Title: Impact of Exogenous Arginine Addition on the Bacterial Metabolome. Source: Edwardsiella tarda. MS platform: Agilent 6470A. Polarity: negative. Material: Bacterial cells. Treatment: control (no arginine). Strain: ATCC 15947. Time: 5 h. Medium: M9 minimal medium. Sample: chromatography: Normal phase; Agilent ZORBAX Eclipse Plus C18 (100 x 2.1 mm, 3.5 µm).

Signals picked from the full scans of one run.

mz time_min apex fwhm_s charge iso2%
493.3319 10.10 5.1e6 4 - -
629.2878 10.10 1.5e6 6 - -
109.0673 10.10 1.3e6 5 - -
914.5542 10.10 9.9e5 5 - -
217.8838 10.10 7.9e5 5 - -
493.5110 10.11 1.9e6 4 - -
562.3010 10.11 1.7e6 6 - -
437.4236 10.11 9.8e5 2 - -
435.3267 10.12 4.8e6 5 - -
1387.8119 10.12 7.0e5 6 - -
438.9906 10.14 2.5e6 9 - -
433.5474 10.14 2.4e6 2 - -
942.5845 10.14 1.2e6 4 - -
224.8359 10.14 1.1e6 6 - -
115.9433 10.14 9.8e5 8 - -
397.2261 10.14 8.1e5 22 - -
108.8201 10.14 6.8e5 2 - -
115.9142 10.14 5.7e5 4 - -
108.9393 10.15 1.8e6 9 - -
437.0896 10.15 1.1e6 4 - -
267.2163 10.15 8.0e5 15 - -
115.8966 10.15 1.0e6 4 - -
986.5587 10.15 9.3e5 15 - -
537.1768 10.15 7.7e5 3 - -
432.7663 10.16 1.4e6 5 - -
565.2091 10.16 1.3e6 10 - -
962.4852 10.17 2.0e6 10 - -
917.5728 10.17 1.5e6 5 - -
437.7593 10.17 1.4e6 5 - -
267.1521 10.17 1.4e6 6 - -
242.1754 10.17 9.9e5 3 - -
901.5433 10.17 9.4e5 11 - -
130.9149 10.17 9.3e5 23 - -
108.8351 10.17 8.3e5 3 - -
433.5414 10.17 2.2e6 8 - -
1352.7347 10.17 7.8e5 4 - -
997.5565 10.17 7.0e5 24 - -
283.2638 10.18 8.1e5 5 - -
1330.7580 10.18 6.1e5 4 - -
548.2942 10.19 1.8e6 5 - -
1030.4726 10.19 1.1e6 8 - -
503.0309 10.19 1.0e6 4 - -
132.8665 10.19 8.3e5 34 - -
409.2377 10.19 7.2e5 15 - -
434.6506 10.20 2.0e6 9 - -
498.2705 10.20 1.4e6 18 - -
895.5017 10.20 1.7e6 13 - -
130.9454 10.20 1.4e6 4 - -
633.1968 10.20 7.9e5 12 - -
115.9218 10.21 1.5e6 4 - -
506.2452 10.21 1.1e6 17 - -
503.4436 10.21 9.8e5 7 - -
1351.7341 10.21 9.6e5 8 - -
1097.4549 10.21 8.5e5 10 1 -
776.1932 10.21 8.5e5 9 - -
963.4863 10.21 7.6e5 11 - -
707.2020 10.21 5.4e6 15 - -
130.9703 10.21 9.3e5 30 - -
115.9421 10.21 9.2e5 3 - -
911.1646 10.21 9.0e5 10 - -
159.9457 10.21 7.6e5 9 - -
437.0817 10.21 7.2e5 8 - -
117.9272 10.22 4.7e6 2 - -
961.4817 10.22 4.2e6 14 - -
435.1760 10.22 3.1e6 3 - -
1029.4677 10.22 2.2e6 10 - -
985.5563 10.22 1.9e6 14 - -
843.1762 10.22 1.5e6 11 - -
587.1906 10.22 7.4e5 6 - -
979.1514 10.22 6.2e5 8 - -
108.7932 10.22 6.2e5 8 - -
896.5027 10.22 5.6e5 10 - -
432.5643 10.23 3.9e6 4 - -
437.9639 10.23 3.6e6 6 - -
435.8466 10.23 2.8e6 3 - -
775.1885 10.23 2.6e6 10 - -
589.1824 10.23 1.9e6 17 1 -
436.3097 10.23 1.5e6 7 - -
434.6662 10.23 1.2e6 3 - -
435.1169 10.24 1.5e6 6 - -
173.9251 10.25 1.9e6 9 - -
641.2193 10.25 8.6e5 14 - -
267.3181 10.25 7.0e5 6 - -
112.9629 10.25 6.2e5 3 - -
436.0963 10.25 2.2e6 3 - -
435.3575 10.25 1.8e6 7 - -
130.9718 10.25 8.0e5 3 - -
130.9165 10.25 8.0e5 4 - -
708.2056 10.26 1.5e6 10 - -
435.1671 10.26 1.4e6 4 - -
561.1975 10.26 1.0e6 25 - -
593.2082 10.26 6.5e5 4 - -
568.3606 10.26 6.0e5 2 - -
503.0303 10.27 1.0e6 6 - -
629.1858 10.27 7.4e5 4 - -
389.2901 10.27 7.6e5 3 - -
493.2088 10.28 3.6e6 25 - -
495.2054 10.28 1.3e6 23 - -
396.1584 10.29 1.4e6 5 - -
130.9277 10.29 1.2e6 9 - -
267.2463 10.29 1.1e6 6 - -
313.2380 10.30 4.0e6 5 1 -
242.1754 10.30 3.0e6 4 1 -
118.9255 10.30 1.3e6 12 - -
435.1273 10.30 9.5e5 4 - -
507.3261 10.30 8.1e5 8 - -
435.3067 10.31 5.4e6 4 - -
725.4750 10.31 3.0e6 4 1 -
557.4529 10.31 1.6e6 3 - -
115.9219 10.31 9.5e5 7 - -
675.1582 10.31 6.5e5 6 - -
435.4313 10.32 4.2e6 3 - -
403.2073 10.32 3.5e6 4 1 -
471.1939 10.32 2.8e6 5 1 -
793.4615 10.32 2.1e6 5 1 -
113.9876 10.32 1.5e6 11 - -
607.1689 10.32 1.0e6 4 - -
861.4485 10.32 9.9e5 4 - -
367.1572 10.33 4.4e6 5 1 -
539.1834 10.33 1.9e6 5 - -
115.8958 10.33 9.6e5 24 - -
629.1858 10.33 6.4e5 14 - -
437.0885 10.33 6.2e5 2 - -
435.3070 10.33 4.7e6 7 - -
558.2828 10.33 1.8e6 15 - -
397.1910 10.33 6.1e5 4 - -
503.2570 10.34 2.0e6 11 - -
655.4210 10.34 7.5e5 3 - -
485.2831 10.34 6.7e5 11 - -
698.4190 10.34 6.0e5 3 - -
507.3280 10.35 7.8e5 4 - -
490.2255 10.35 6.4e5 70 - -
423.2792 10.36 1.2e6 6 - -
435.1377 10.36 9.2e5 8 - -
435.3566 10.36 8.9e5 7 - -
299.2583 10.36 7.0e5 5 - -
224.8379 10.36 6.5e5 6 - -
435.0964 10.37 3.4e6 6 1 -
130.9461 10.37 7.3e5 7 - -
506.3247 10.38 2.5e6 9 - -
423.2676 10.38 2.5e6 7 - -
849.4501 10.38 1.4e6 6 - -
109.0674 10.38 6.2e5 17 - -
605.4174 10.39 1.0e6 28 - -
112.9867 10.39 7.2e5 6 - -
917.4361 10.40 5.7e5 6 1 -
301.2378 10.41 5.5e6 4 1 -
713.4741 10.41 3.4e6 4 1 -
669.4308 10.41 1.6e6 3 1 -
385.1905 10.41 1.1e6 6 - -
340.2094 10.41 1.0e6 3 1 -
313.1913 10.41 7.6e5 3 - -
594.3943 10.41 7.4e5 3 - -
409.1673 10.41 6.8e5 6 - -
353.1641 10.41 6.6e5 4 - -
527.1822 10.42 3.5e6 6 1 -
781.4618 10.42 2.6e6 6 1 -
601.4416 10.42 2.4e6 3 1 -
737.4176 10.42 9.1e5 4 1 -
511.4704 10.42 8.1e5 3 - -
882.4972 10.42 7.6e5 25 - -
850.4515 10.42 6.3e5 5 - -
453.1790 10.42 7.3e5 6 - -
731.1452 10.42 5.8e5 7 - -
595.1687 10.43 1.6e6 7 - -
370.1815 10.43 5.8e5 7 - -
384.1613 10.44 1.4e6 8 1 -
118.9254 10.44 1.2e6 4 - -
663.1570 10.44 1.0e6 7 - -
437.9828 10.45 2.4e6 3 - -
432.5459 10.45 2.3e6 3 - -
435.4087 10.47 2.4e6 4 - -
475.3276 10.47 1.2e6 4 - -
112.9617 10.47 8.7e5 10 - -
464.2506 10.48 2.7e6 13 1 -
404.2283 10.48 1.4e6 23 - -
585.4313 10.48 1.2e6 4 1 -
471.2129 10.49 5.9e5 12 - -
173.9251 10.50 2.3e6 12 - -
145.9223 10.50 7.6e5 15 - -
403.2251 10.50 5.7e6 22 - -
423.2789 10.50 2.1e6 2 - -
118.9254 10.50 1.3e6 5 - -
843.1764 10.50 1.3e6 9 1 -
159.9457 10.50 7.4e5 12 - -
130.9719 10.50 6.5e5 4 - -
633.4495 10.51 4.4e6 23 - -
506.3241 10.51 3.1e6 4 1 -
105.8128 10.51 2.7e6 18 - -
423.2849 10.51 2.3e6 13 1 -
775.1893 10.51 1.9e6 13 1 -
477.3418 10.51 1.7e6 5 1 -
105.8151 10.51 1.3e6 12 - -
531.2344 10.51 1.0e6 12 1 -
436.0902 10.51 9.5e5 8 - -
763.1886 10.51 8.9e5 11 - -
423.3057 10.51 7.1e5 9 - -
911.1644 10.51 6.9e5 8 1 -
106.0636 10.51 6.2e5 18 - -
138.0183 10.51 6.0e5 95 - -
949.4805 10.51 5.7e5 16 - -
559.2260 10.52 5.7e6 13 - -
423.0885 10.52 1.6e6 9 - -
423.2183 10.53 1.3e6 3 - -
423.2945 10.53 1.2e6 10 - -
113.0062 10.53 8.1e5 16 - -
481.2109 10.53 7.3e5 15 - -
627.2137 10.54 2.8e6 13 1 -
437.9766 10.54 1.7e6 3 - -
432.5519 10.54 1.7e6 3 - -
440.2220 10.54 1.6e6 5 1 -
423.4178 10.54 1.4e6 9 - -
457.2256 10.54 1.1e6 5 1 -
425.8624 10.54 8.8e5 2 - -
420.6630 10.54 8.1e5 3 - -
393.2776 10.55 3.4e6 5 1 29
695.2021 10.55 1.4e6 13 1 -
463.2068 10.55 1.1e6 70 - -
493.2436 10.55 1.0e6 15 - -
560.2295 10.56 1.3e6 14 1 -
112.9880 10.56 1.2e6 9 - -
423.2087 10.56 5.6e5 8 - -
634.4539 10.57 1.6e6 24 - -
423.0959 10.57 1.4e6 9 - -
118.9254 10.57 1.2e6 2 - -
313.0781 10.58 9.8e5 26 - -
165.0397 10.59 3.1e6 22 - -
149.0083 10.59 1.2e6 21 - -
443.2468 10.60 1.9e6 5 1 -
223.0276 10.61 2.4e6 36 - -
505.2799 10.61 1.9e6 17 - -
521.2868 10.61 1.6e6 12 1 -
674.4774 10.61 1.2e6 8 1 -
449.0970 10.61 8.6e5 8 1 -
410.1754 10.61 6.7e5 3 - -
1011.5722 10.61 5.6e5 9 - -
349.2355 10.62 4.1e6 5 1 -
985.5556 10.62 2.3e6 10 1 16
417.2225 10.62 1.0e6 3 - -
381.1729 10.62 6.5e5 5 - -
588.3310 10.62 5.5e5 13 1 -
485.2102 10.63 7.3e5 5 - -
371.2789 10.63 6.9e5 4 - -
112.3192 10.64 6.2e5 16 - -
115.9136 10.64 5.6e5 12 - -
585.2419 10.65 5.1e6 14 1 7
112.3167 10.65 1.8e6 14 - -
118.9255 10.65 1.2e6 5 - -
450.2867 10.65 6.1e5 6 - -
654.2327 10.66 8.8e5 14 - -
423.2678 10.67 1.3e6 4 - -
423.2784 10.67 7.1e5 3 - -
115.9422 10.68 1.9e6 8 - -
507.2246 10.68 7.1e5 16 - -
653.2297 10.69 2.7e6 15 - -
134.9204 10.70 1.4e6 8 - -
157.0104 10.70 5.7e5 35 - -
133.9222 10.71 5.1e6 9 1 -
440.2228 10.71 2.9e6 7 1 -
449.0901 10.71 9.8e5 6 - -
337.2358 10.71 5.6e5 5 - -
269.2482 10.72 3.2e6 4 1 -
283.2636 10.72 2.5e6 4 1 -
283.1099 10.72 2.0e6 9 1 -
239.0591 10.72 2.0e6 31 - -
102.9306 10.72 1.7e6 8 - -
721.2177 10.72 1.5e6 14 1 -
112.9704 10.72 1.1e6 6 - -
780.5225 10.72 1.1e6 3 1 -
789.2058 10.72 8.6e5 14 1 -
130.4965 10.72 7.6e5 3 - -
657.8887 10.72 7.5e5 36 - -
131.3918 10.72 7.1e5 4 - -
928.8369 10.72 6.8e5 35 - -
437.9798 10.72 6.5e5 4 - -
115.5474 10.72 6.5e5 3 - -
116.2932 10.72 6.2e5 4 - -
452.1271 10.72 6.1e5 3 - -
857.1934 10.72 5.8e5 10 - -
446.4353 10.72 5.8e5 3 - -
117.9349 10.73 2.0e6 8 - -
473.2207 10.74 1.2e6 6 - -
113.0061 10.74 1.1e6 6 - -
116.9501 10.74 7.4e5 5 - -
131.9505 10.75 8.8e5 8 - -
316.9573 10.76 5.8e5 50 - -
724.8732 10.77 3.2e6 45 - -
451.2457 10.78 6.3e5 12 - -
258.9155 10.79 5.6e5 15 - -
449.2970 10.81 6.7e5 4 - -
112.9796 10.81 6.4e5 5 - -
391.2252 10.82 6.8e5 11 - -
633.4501 10.87 2.8e6 20 1 10
112.9634 10.87 1.1e6 4 - -
112.9797 10.87 6.7e5 5 - -
113.0072 10.88 1.1e6 3 - -
249.9633 10.91 1.9e6 53 - -
622.3149 10.92 1.5e6 9 1 -
860.8486 10.92 1.1e6 37 1 -
646.8564 10.92 9.1e5 34 - -
702.5084 10.92 6.8e5 10 1 -
714.8444 10.92 5.5e5 40 - -
656.8853 10.93 5.0e6 41 - -
662.4769 10.93 3.5e6 9 1 10
532.2649 10.93 3.1e6 61 - -
317.9507 10.93 2.1e6 50 - -
792.8610 10.93 1.9e6 38 - -
578.8686 10.93 1.2e6 40 - -
600.2529 10.93 1.0e6 32 1 -
494.9102 10.93 9.9e5 39 - -
240.9280 10.93 8.6e5 47 - -
557.2100 10.93 6.9e5 50 - -
606.8558 10.93 5.9e5 31 - -
668.2412 10.93 5.8e5 33 - -
499.7823 10.94 1.3e6 23 2 -
376.9026 10.94 7.9e5 44 - -
730.4650 10.94 5.6e5 9 1 -
112.9620 10.95 1.3e6 14 - -
114.9886 10.96 1.0e6 61 - -
318.9516 10.98 8.7e5 48 - -
444.8909 10.98 6.7e5 37 - -
576.3670 10.98 6.5e5 4 - -
118.9254 11.00 1.2e6 2 - -
1007.5372 11.01 9.4e5 22 - -
541.2696 11.02 2.9e6 10 1 -
609.2574 11.02 8.4e5 10 1 -
112.9798 11.02 7.4e5 14 - -
394.8901 11.04 5.1e6 2 - -
326.9027 11.04 2.8e6 2 - -
146.9374 11.04 2.2e6 2 - -
258.9156 11.04 1.6e6 3 - -
462.8780 11.04 1.6e6 2 - -
231.9310 11.04 1.6e6 2 - -
530.8653 11.04 9.8e5 5 - -
598.8531 11.04 7.0e5 10 - -
549.1915 11.04 6.7e5 3 - -
450.2869 11.07 5.9e5 8 - -
653.2300 11.08 4.2e6 10 1 -
985.5554 11.08 3.7e6 26 1 17
499.2806 11.08 2.6e6 23 - -
721.2178 11.08 2.3e6 11 1 -
112.3168 11.08 1.8e6 11 - -
789.2055 11.08 1.2e6 11 1 -
507.2248 11.08 1.1e6 10 1 34
512.7895 11.08 9.2e5 23 2 -
999.5707 11.08 8.8e5 23 - -
112.3193 11.08 6.7e5 10 - -
857.1932 11.08 5.9e5 11 1 -
603.2001 11.08 5.6e5 10 1 -
1008.5405 11.08 5.6e5 22 - -
112.9797 11.09 7.8e5 4 - -
533.2682 11.10 8.3e5 62 - -
115.9146 11.10 6.3e5 17 - -
435.2683 11.11 1.1e6 50 - -
173.9251 11.12 3.1e6 28 - -
334.9061 11.12 2.1e6 46 - -
510.8807 11.12 1.6e6 49 - -
470.8804 11.12 1.3e6 39 1 -
521.9126 11.12 1.3e6 40 - -
630.8857 11.12 7.1e5 39 - -
556.3039 11.12 6.0e5 10 - -
454.9260 11.12 6.0e5 50 - -
298.9425 11.13 1.4e6 91 - -
118.9255 11.13 1.4e6 7 - -
589.9009 11.13 1.1e6 41 - -
695.5041 11.14 5.2e6 13 1 15
374.9060 11.14 2.3e6 48 - -
442.8935 11.14 1.9e6 44 - -
266.9187 11.14 1.6e6 43 - -
426.9226 11.14 1.1e6 42 - -
538.8677 11.14 8.6e5 32 - -
562.8981 11.14 8.5e5 38 - -
250.9642 11.14 7.1e5 53 - -
700.4926 11.14 6.1e5 9 1 -
402.8933 11.15 2.1e6 41 - -
341.2690 11.15 2.0e6 5 1 -
342.8719 11.15 6.5e5 38 - -
198.9307 11.17 4.4e6 69 - -
118.9254 11.17 1.3e6 2 - -
431.2386 11.18 1.6e6 4 1 -
363.2513 11.19 4.1e6 4 1 -
499.2259 11.19 1.3e6 4 1 -
567.2135 11.19 1.1e6 5 1 -
635.2013 11.19 6.6e5 5 1 -
308.9155 11.20 1.1e6 46 - -
113.9876 11.21 2.4e6 66 - -
306.9187 11.23 3.5e6 49 - -
238.9311 11.23 2.5e6 51 - -
112.9626 11.23 1.3e6 18 - -
637.5890 11.23 7.6e5 16 - -
170.9431 11.24 9.8e5 50 - -
591.2914 11.25 4.5e6 11 1 8
727.2675 11.25 6.8e5 12 - -
623.2013 11.26 2.4e6 6 1 -
691.1891 11.26 1.4e6 7 1 -
759.1772 11.26 1.1e6 6 1 -
115.9428 11.26 9.5e5 24 - -
487.2260 11.27 5.5e6 5 1 -
555.2135 11.27 3.9e6 5 1 -
589.5175 11.27 1.3e6 4 1 -
